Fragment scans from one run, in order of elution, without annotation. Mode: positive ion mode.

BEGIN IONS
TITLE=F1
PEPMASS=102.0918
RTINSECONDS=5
102.0885 86
60.0812 15
60.0451 100
END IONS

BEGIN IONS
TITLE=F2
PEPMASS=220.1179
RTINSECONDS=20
202.1012 100
184.0906 61
142.0814 17
124.0718 30
116.0309 13
98.0213 19
90.0529 58
85.0634 9
72.0435 16
70.0282 9
END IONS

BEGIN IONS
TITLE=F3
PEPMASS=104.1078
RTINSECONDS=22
104.1043 100
60.0813 44
59.0733 4
58.0661 31
END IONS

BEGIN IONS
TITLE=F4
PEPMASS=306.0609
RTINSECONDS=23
208.0118 100
207.9900 20
165.9703 5
109.9163 15
END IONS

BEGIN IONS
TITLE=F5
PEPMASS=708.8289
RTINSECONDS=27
708.8300 95
610.8530 100
528.8467 16
512.8746 76
414.8979 41
332.8949 51
316.9219 37
234.9171 40
218.9425 11
136.9405 19
END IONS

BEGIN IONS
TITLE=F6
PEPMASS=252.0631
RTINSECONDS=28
252.0618 100
235.1649 19
235.0965 5
210.9876 1
210.1594 2
174.1354 1
170.0949 2
153.9478 2
119.0496 3
101.0577 3
END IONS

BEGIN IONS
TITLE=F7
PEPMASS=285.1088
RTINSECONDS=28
285.1103 100
268.1678 2
267.1918 1
211.0735 3
202.9704 11
197.0592 3
186.8262 1
185.1262 2
120.9670 3
112.8966 5
END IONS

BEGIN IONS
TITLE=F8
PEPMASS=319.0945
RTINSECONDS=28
319.0989 100
274.9075 3
236.9126 7
234.9144 5
220.9419 11
220.9004 4
218.9418 7
138.9371 19
136.9390 17
94.9303 2
END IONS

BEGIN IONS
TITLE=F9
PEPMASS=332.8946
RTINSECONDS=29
332.8954 37
234.9173 92
136.9397 100
END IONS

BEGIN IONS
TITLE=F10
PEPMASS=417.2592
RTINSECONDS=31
417.2607 100
319.1108 21
318.9182 10
317.1187 7
236.9148 7
176.8742 10
138.9386 11
136.9397 13
120.0874 9
119.0878 13
END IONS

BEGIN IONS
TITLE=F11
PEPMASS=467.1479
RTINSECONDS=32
467.1504 100
450.1538 11
394.0935 9
393.0977 3
385.1877 3
385.1621 3
369.1661 5
369.1260 2
338.0296 2
337.0253 3
END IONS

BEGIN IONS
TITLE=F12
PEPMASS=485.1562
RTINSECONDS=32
485.1590 100
468.3214 1
425.1376 5
409.1553 1
403.1117 1
387.1855 1
387.1045 3
302.1941 1
99.0901 1
71.0621 7
END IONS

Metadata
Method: positive mode QTOF
Run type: pooled QC
Title: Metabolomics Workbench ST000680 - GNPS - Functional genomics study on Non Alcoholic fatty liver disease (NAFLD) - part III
